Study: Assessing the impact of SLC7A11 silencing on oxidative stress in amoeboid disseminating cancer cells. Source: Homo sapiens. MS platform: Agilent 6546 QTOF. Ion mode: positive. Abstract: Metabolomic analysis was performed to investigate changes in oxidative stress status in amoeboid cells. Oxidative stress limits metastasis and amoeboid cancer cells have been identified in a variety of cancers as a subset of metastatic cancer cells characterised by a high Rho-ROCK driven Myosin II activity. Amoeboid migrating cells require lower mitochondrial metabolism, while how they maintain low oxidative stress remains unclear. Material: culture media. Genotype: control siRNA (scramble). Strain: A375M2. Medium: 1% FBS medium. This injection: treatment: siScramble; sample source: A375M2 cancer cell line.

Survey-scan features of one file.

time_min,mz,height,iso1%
0.59,282.891,8.9e3,-
0.60,101.949,2.7e4,-
0.60,298.869,2.4e4,-
0.60,117.930,1.9e4,-
0.60,252.863,8.3e3,-
0.62,126.935,1.5e4,-
0.65,236.898,3.5e4,-
0.65,218.909,6.4e3,-
0.65,258.880,6.3e3,-
0.67,116.940,3.2e4,-
0.67,226.896,1.1e4,-
0.67,118.946,1.0e4,-
0.67,233.889,7.1e3,-
0.69,118.927,8.1e3,-
0.69,436.820,7.1e3,-
0.69,109.942,7.1e3,-
0.70,450.807,8.5e3,-
0.70,456.825,6.2e3,-
0.72,214.926,1.8e4,-
0.72,218.888,8.6e3,-
0.72,626.767,6.5e3,-
0.74,255.943,6.2e3,-
0.75,428.826,2.6e4,-
0.77,434.842,9.7e3,-
0.79,414.838,3.1e4,-
0.79,302.890,2.0e4,-
0.79,314.877,1.1e4,-
0.80,207.922,1.4e4,-
0.80,278.905,1.3e4,23
0.80,239.965,1.1e4,-
0.80,410.816,6.8e3,-
0.80,246.944,6.4e3,-
0.82,198.917,1.6e4,-
0.82,510.824,7.2e3,-
0.84,228.923,1.4e4,-
0.85,590.800,2.4e4,-
0.85,420.854,1.3e4,-
0.85,396.827,9.5e3,-
0.85,612.781,8.4e3,-
0.87,398.872,2.9e4,-
0.87,306.888,6.3e3,-
0.90,200.928,2.7e4,-
0.90,200.937,6.6e3,-
0.94,574.833,1.5e4,-
0.94,610.805,8.9e3,-
0.94,396.883,7.6e3,-
0.94,619.753,6.5e3,26
0.95,412.860,3.1e4,-
0.95,358.880,1.1e4,-
0.95,596.815,7.3e3,-
0.95,788.742,6.9e3,-
0.97,198.961,6.8e3,-
0.99,394.871,6.1e3,-
1.00,604.789,1.0e4,-
1.00,394.850,6.0e3,-
1.02,766.763,1.2e4,-
1.02,940.760,6.4e3,-
1.02,418.876,6.1e3,-
1.04,405.844,1.5e4,-
1.04,427.825,7.5e3,-
1.04,786.766,7.5e3,-
1.05,942.724,7.1e3,-
1.05,962.728,6.2e3,-
1.07,552.854,4.6e4,6
1.07,750.795,8.3e3,-
1.09,926.757,6.8e3,-
1.09,946.762,6.1e3,-
1.10,126.054,1.4e4,-
1.10,1314.648,6.3e3,-
1.10,1102.731,6.3e3,-
1.15,728.817,1.7e4,-
1.15,1118.691,8.0e3,19
1.15,1102.720,7.2e3,-
1.15,1080.769,6.5e3,-
1.17,211.143,9.9e3,18
1.17,1109.702,8.1e3,-
1.19,581.807,2.3e4,14
1.20,904.780,1.3e4,-
1.20,1270.693,1.1e4,-
1.20,178.974,9.7e3,-
1.20,757.768,9.7e3,19
1.22,918.768,2.7e4,-
1.22,1080.742,1.6e4,-
1.22,933.731,6.6e3,-
1.24,528.896,3.1e4,-
1.24,1452.669,9.7e3,-
1.24,1232.745,6.4e3,-
1.25,1094.730,2.3e4,-
1.25,112.954,7.4e3,-
1.25,1446.655,6.5e3,-
1.27,704.858,1.3e4,-
1.27,1109.694,9.8e3,13
1.27,1056.783,9.4e3,26
1.27,1606.648,6.7e3,31
1.29,726.838,3.6e4,9
1.30,902.800,2.5e4,-
1.30,1254.727,1.8e4,-
1.30,1468.635,1.2e4,-
1.30,880.821,1.1e4,-
1.30,1430.689,1.0e4,19
1.30,160.964,9.7e3,-
1.32,1078.763,2.7e4,-
1.32,376.910,6.7e3,-
1.32,904.800,6.5e3,-
1.34,198.961,2.2e4,-
1.34,159.963,1.5e4,-
1.35,252.143,1.5e4,-
1.35,110.939,9.7e3,-
1.37,1276.706,1.4e4,-
1.40,1308.648,7.4e3,-
1.40,567.845,6.7e3,-
1.42,742.805,3.8e4,-
1.42,1292.672,1.8e4,19
1.44,568.845,6.3e3,-
1.45,1100.743,1.8e4,-
1.47,158.968,4.1e4,4
1.47,551.868,7.1e3,-
1.50,923.007,7.2e3,-
1.52,1116.709,1.9e4,20
1.55,922.004,2.9e4,-
1.55,1308.639,7.0e3,-
1.59,1468.657,6.6e3,-
1.60,748.820,1.7e4,12
1.62,1490.615,6.5e3,-
1.64,924.782,1.9e4,-
1.67,940.747,2.0e4,15
1.67,1298.685,7.3e3,23
1.70,1314.653,1.0e4,13
1.70,1132.677,9.0e3,-
1.72,392.883,7.3e3,-
1.72,1298.687,6.4e3,26
1.74,1122.725,8.1e3,-
1.77,956.715,1.3e4,-
1.80,372.869,3.0e4,-
1.80,946.764,9.2e3,-
1.82,574.835,6.6e3,-
1.84,121.050,3.8e4,-
1.87,572.858,2.1e4,9
1.87,962.729,1.2e4,-
1.89,764.785,2.5e4,-
1.89,902.812,7.1e3,-
1.92,588.823,3.5e4,-
1.92,356.892,9.7e3,-
1.92,1138.691,9.4e3,23
1.92,394.872,7.2e3,-
1.94,396.895,2.6e4,-
1.94,214.926,1.7e4,-
1.97,770.802,8.7e3,-
1.97,1330.617,6.3e3,24
1.99,391.883,7.6e3,-
2.02,406.852,1.7e4,-
2.02,786.767,1.2e4,-
2.02,552.868,7.6e3,-
2.04,1160.672,6.3e3,-
2.05,780.752,1.4e4,-
2.05,1138.708,6.1e3,-
2.10,594.839,1.1e4,-
2.10,978.693,7.5e3,-
2.15,604.790,1.9e4,-
2.15,200.928,9.1e3,-
2.20,418.877,1.1e4,-
2.20,123.054,8.3e3,-
2.22,394.849,7.5e3,-
2.25,202.923,1.5e4,-
2.27,220.934,4.2e4,-
2.27,802.732,8.4e3,-
2.29,398.873,8.7e3,-
2.29,808.747,6.9e3,-
2.32,214.926,1.9e4,-
2.35,412.860,4.6e4,-
2.39,176.979,1.2e4,-
2.40,212.879,9.3e3,-
2.42,923.007,6.0e3,-
2.47,214.926,2.1e4,-
2.47,242.916,6.5e3,-
2.49,550.880,7.0e3,-
2.50,414.840,1.0e4,-
2.52,246.933,1.1e4,-
2.54,610.805,1.5e4,-
2.54,626.770,9.8e3,-
2.54,742.807,8.3e3,-
2.57,230.889,1.5e4,-
2.59,278.905,7.5e3,-
2.60,600.280,1.6e4,29
2.60,632.786,8.4e3,-
2.60,456.825,7.2e3,-
2.62,425.197,2.4e4,19
2.62,434.843,1.8e4,-
2.62,176.091,1.7e4,-
2.62,444.799,1.0e4,-
2.62,407.186,6.3e3,32
2.64,218.939,1.7e4,-
2.64,582.270,1.5e4,32
2.64,300.644,6.5e3,36
2.69,236.899,4.6e4,-
2.69,180.929,4.1e4,13
2.69,410.816,1.6e4,-
2.69,239.966,1.3e4,-
2.69,450.809,1.2e4,-
2.69,102.942,1.2e4,-
2.69,218.888,9.5e3,-
2.69,642.736,9.2e3,-
2.69,321.871,7.3e3,-
2.69,197.923,7.3e3,-
2.69,200.899,6.8e3,-
2.70,224.885,3.1e4,-
2.70,233.890,1.9e4,-
2.70,185.892,1.8e4,-
2.70,216.896,1.7e4,-
2.70,340.845,1.6e4,-
2.70,225.902,1.5e4,-
2.70,332.856,1.5e4,-
2.70,466.773,1.3e4,-
2.70,302.891,1.1e4,-
2.70,177.903,9.6e3,-
2.70,351.830,8.8e3,-
2.70,320.850,8.6e3,-
2.70,458.783,7.6e3,30
2.70,304.874,6.4e3,-
2.72,174.877,4.4e4,-
2.72,109.942,2.6e4,-
2.72,126.936,2.4e4,-
2.72,100.963,2.2e4,-
2.72,244.875,1.9e4,-
2.72,236.886,1.9e4,-
2.72,512.778,1.2e4,-
2.72,158.900,9.3e3,-
2.72,496.800,8.6e3,-
2.72,271.838,8.6e3,-
2.72,359.819,7.7e3,-
2.72,213.870,7.6e3,-
2.72,301.865,6.9e3,-
2.72,393.804,6.6e3,-
2.72,123.945,6.2e3,-
2.72,317.842,6.1e3,-
2.72,343.839,6.0e3,-
2.74,145.909,2.5e4,-
2.74,382.821,1.9e4,-
2.74,275.866,1.5e4,-
2.74,194.910,1.4e4,-
2.74,168.912,1.2e4,-
2.74,160.923,1.2e4,-
2.74,336.816,1.1e4,-
2.74,302.862,1.0e4,-
2.74,263.849,9.6e3,-
2.74,309.855,8.2e3,-
2.74,137.920,7.9e3,-
2.74,260.888,7.1e3,-
2.74,385.817,7.1e3,-
2.74,111.009,7.0e3,-
2.74,374.831,6.8e3,-
2.74,275.875,6.6e3,-
2.74,328.826,6.5e3,-
2.74,203.898,6.4e3,-
2.75,202.899,3.1e4,14
2.75,267.878,2.3e4,24
2.75,210.888,2.0e4,-
2.75,397.834,6.9e3,-
2.77,366.843,1.7e4,25
2.77,564.775,7.5e3,57
2.77,580.753,6.4e3,-
2.79,218.909,2.7e4,-
2.79,450.796,1.5e4,20
2.79,127.909,1.1e4,-
2.80,328.896,4.2e4,20
2.80,170.927,3.7e4,-
2.80,474.830,3.0e4,12
2.80,202.932,8.9e3,-
2.80,112.005,7.4e3,-
2.80,158.927,7.2e3,-
2.80,702.788,6.9e3,47
2.80,686.811,6.4e3,-
2.80,381.857,6.2e3,61
2.80,430.858,6.0e3,-
2.82,246.118,3.4e4,-
2.82,259.889,1.7e4,43
2.82,588.810,1.6e4,28
2.82,572.832,1.5e4,38
2.82,324.867,1.2e4,41
2.82,112.922,6.7e3,-
2.82,368.876,6.2e3,-
2.84,124.939,3.8e4,14
2.84,442.876,2.8e4,38
2.84,110.959,1.8e4,-
2.84,312.918,1.5e4,34
2.84,204.097,1.4e4,-
2.84,140.924,1.4e4,-
2.84,144.909,1.1e4,-
2.84,316.879,9.7e3,-
2.84,139.973,8.1e3,-
2.84,556.855,7.7e3,49
2.84,426.898,7.2e3,-
2.84,389.846,6.7e3,53
2.85,184.959,3.5e4,19
2.85,183.962,3.2e4,-
2.85,138.972,2.3e4,-
2.85,154.949,1.4e4,-
2.85,434.818,1.2e4,43
2.85,414.881,1.0e4,32
2.85,300.901,8.5e3,-
2.85,267.915,7.2e3,-
2.85,350.866,7.2e3,34
2.87,266.914,2.0e4,-
2.87,109.962,1.5e4,-
2.87,186.922,8.0e3,-
2.87,238.918,7.6e3,29
2.87,268.911,7.1e3,-
2.87,548.797,6.4e3,58
2.87,398.903,6.4e3,-
2.89,352.898,7.2e3,-
2.90,220.873,4.7e4,-
2.90,334.852,2.3e4,-
2.90,350.830,1.9e4,-
2.90,176.883,1.8e4,-
2.90,160.905,1.3e4,-
2.90,315.015,1.2e4,-
2.90,464.809,1.1e4,-
2.90,318.874,1.1e4,-
2.90,130.086,1.1e4,-
2.90,188.918,7.8e3,-
2.90,170.944,6.6e3,-
2.90,336.850,6.2e3,-
2.92,204.895,2.9e4,-
2.92,136.921,1.2e4,-
2.92,288.860,1.2e4,-
2.92,356.847,7.8e3,-
2.94,300.833,2.4e4,-
2.94,226.890,1.3e4,-
2.94,294.876,7.6e3,-
2.95,306.850,3.5e4,-
2.95,368.821,1.7e4,-
2.95,352.843,1.2e4,-
2.99,246.118,2.3e4,-
2.99,221.123,1.9e4,-
2.99,264.897,1.1e4,-
2.99,286.879,9.7e3,-
2.99,232.905,6.8e3,-
2.99,326.867,6.7e3,-
3.00,220.933,7.4e3,-
3.00,207.049,6.6e3,-
3.02,427.149,3.9e4,-
3.02,226.950,3.1e4,-
3.02,164.929,2.0e4,-
3.02,359.162,1.6e4,-
3.02,186.911,1.5e4,-
3.02,288.920,1.4e4,-
3.02,327.050,1.4e4,-
3.04,216.921,1.1e4,-
3.14,582.270,1.3e4,-
3.15,614.296,1.9e4,31
3.15,189.159,6.5e3,-
3.17,200.039,1.0e4,-
3.17,216.921,6.1e3,-
3.19,280.091,2.6e4,-
3.19,359.089,2.2e4,-
3.19,207.013,1.1e4,-
3.19,451.119,1.0e4,-
3.19,221.018,9.8e3,-
3.20,164.028,3.2e4,-
3.20,197.100,1.3e4,-
3.20,219.025,9.8e3,-
3.20,417.047,9.0e3,-
3.20,116.070,7.0e3,-
3.22,175.118,1.9e4,-
3.22,169.057,1.3e4,-
3.22,130.097,7.5e3,-
3.24,261.087,3.3e4,13
3.30,383.114,4.6e4,13
3.30,205.067,2.5e4,9
3.32,214.005,8.0e3,-
3.35,140.067,3.6e4,7
3.35,435.055,6.4e3,25
3.37,191.039,3.2e4,11
3.37,138.906,6.0e3,-
3.39,510.195,3.8e4,20
3.39,707.260,3.4e4,35
3.39,729.242,1.5e4,27
3.39,765.219,6.2e3,42
3.40,137.070,3.8e4,8
3.40,205.056,9.5e3,16
3.40,332.094,8.1e3,18
3.42,103.038,1.6e4,-
3.42,254.822,6.7e3,-
3.44,203.014,1.9e4,-
3.44,102.091,1.7e4,-
3.44,181.032,1.0e4,-
3.45,803.261,1.3e4,41
3.45,146.026,7.3e3,-
3.47,265.110,4.5e4,12
3.47,306.060,3.2e4,15
3.47,328.042,2.9e4,16
3.47,126.036,2.0e4,-
3.47,100.021,9.2e3,15
3.47,224.084,7.4e3,-
3.47,164.036,6.2e3,-
3.47,284.079,6.2e3,-
3.49,112.021,3.7e4,-
3.49,478.161,6.4e3,-
3.50,136.047,4.1e4,7
3.50,423.062,1.4e4,20
